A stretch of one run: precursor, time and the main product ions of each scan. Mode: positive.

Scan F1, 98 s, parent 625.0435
below 10%: [477.991, 541.005, 558.011]
10-30%: [540.006, 623.031]
above 70% of base peak: [622.030]

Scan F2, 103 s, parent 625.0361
below 10%: [393.968, 413.972, 475.992, 477.987]
10-30%: [540.005, 623.029]
above 70% of base peak: [622.027]

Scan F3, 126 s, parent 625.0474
below 10%: [331.955, 477.987, 558.007]
10-30%: [540.000, 623.029]
above 70% of base peak: [622.028]

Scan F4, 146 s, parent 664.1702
below 10%: [130.087, 136.055, 159.063, 222.069, 234.040, 261.120, 270.929, 293.066, 325.098, 351.089, 359.104, 402.127, 419.159, 439.136, 467.972, 491.192, 505.164, 548.182, 549.173, 589.115, 664.176]
10-30%: [177.030, 184.099, 231.043, 259.111, 293.093, 294.102, 335.082, 357.082, 438.154, 535.122, 567.197, 568.187]
30-70%: [622.028]
above 70% of base peak: [437.150, 566.187]

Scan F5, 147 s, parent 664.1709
below 10%: [124.075, 142.087, 152.050, 166.087, 175.055, 204.044, 261.123, 288.079, 294.098, 306.071, 308.074, 359.110, 383.093, 419.136, 432.098, 440.157, 491.152, 491.194, 548.179, 589.127]
10-30%: [177.031, 199.067, 231.041, 259.111, 335.078, 357.081, 438.148, 439.157, 535.131, 567.197, 568.184]
30-70%: [293.096, 566.188, 622.027, 664.169]
above 70% of base peak: [437.153]

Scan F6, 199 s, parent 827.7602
below 10%: [84.047, 86.098, 102.053, 106.051, 130.104, 157.100, 159.081, 167.115, 217.081, 227.061, 227.102, 241.135, 258.106, 258.151, 274.095, 337.151, 344.118, 345.138, 356.168, 368.190, 386.164, 415.158, 491.217, 543.281, 619.306, 748.360]
10-30%: [183.150, 187.071, 213.088, 240.133, 244.130, 313.185, 387.161]
30-70%: [84.083, 226.118]
above 70% of base peak: [129.103]

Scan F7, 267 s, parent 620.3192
below 10%: [103.010, 137.078, 145.060, 162.019, 170.983, 179.049, 189.159, 269.939, 289.938, 290.003, 290.939, 311.162, 329.948, 331.957, 350.939, 351.965, 353.947, 354.936, 362.213, 374.025, 375.202, 391.022, 395.958, 415.966, 457.980, 478.978, 528.284, 541.000]
10-30%: [291.939, 393.966, 413.976, 455.988, 475.987, 558.013]
30-70%: [477.989]
above 70% of base peak: [540.002]

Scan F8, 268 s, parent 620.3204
below 10%: [103.005, 125.999, 127.986, 129.099, 136.059, 141.070, 152.064, 210.906, 226.979, 233.164, 252.137, 268.938, 286.289, 289.938, 308.933, 331.921, 332.198, 332.968, 351.963, 352.940, 354.944, 388.946, 393.251, 396.963, 407.228, 416.949, 457.989, 478.986]
10-30%: [393.969, 415.973, 455.982, 475.996, 477.995, 541.010]
30-70%: [558.012]
above 70% of base peak: [540.004]

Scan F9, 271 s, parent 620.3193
below 10%: [102.066, 123.010, 130.048, 189.960, 209.996, 212.128, 231.052, 245.940, 269.945, 277.215, 285.942, 289.942, 290.935, 308.094, 311.982, 331.952, 333.957, 351.957, 353.960, 394.966, 435.950, 455.995, 475.287, 478.973, 495.962, 495.997]
10-30%: [145.061, 393.969, 413.975, 415.924, 415.963, 475.997, 541.014]
30-70%: [477.982, 558.013]
above 70% of base peak: [540.001]

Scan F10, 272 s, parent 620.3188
below 10%: [105.066, 177.033, 188.004, 199.107, 252.149, 259.112, 261.119, 277.215, 286.937, 291.949, 292.916, 335.213, 353.970, 371.976, 395.967, 455.251, 457.993, 463.142, 495.012, 519.992, 540.996, 559.024, 602.066]
10-30%: [145.063, 247.933, 289.946, 331.948, 413.977, 415.976, 416.948, 455.985, 475.994]
30-70%: [393.967, 477.984, 558.013]
above 70% of base peak: [540.004]

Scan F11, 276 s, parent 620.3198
below 10%: [145.060, 179.046, 212.115, 238.149, 240.104, 242.125, 245.054, 298.101, 336.954, 351.958, 395.975, 456.987, 509.268, 527.297, 559.009]
10-30%: [95.089, 230.122, 277.214, 289.944, 295.222, 331.949, 333.148, 344.136, 352.233, 393.976, 413.971, 415.973, 455.248, 455.982, 456.258, 458.006, 475.989, 541.001, 558.019]
30-70%: [477.989]
above 70% of base peak: [540.006]

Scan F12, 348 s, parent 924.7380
below 10%: [679.815, 923.218]
10-30%: [135.002, 923.012]
above 70% of base peak: [922.009]

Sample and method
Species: Mus musculus
Acquired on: maXis 4G
Study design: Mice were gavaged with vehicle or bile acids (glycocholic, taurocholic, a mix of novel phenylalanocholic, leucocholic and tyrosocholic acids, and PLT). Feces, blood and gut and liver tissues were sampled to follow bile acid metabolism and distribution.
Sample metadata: material: esophagus; extract: methanol-water (7:3); treatment: glycocholic acid gavage
Dataset: Bile acids gavage experiment
Tags: bile acids, mice
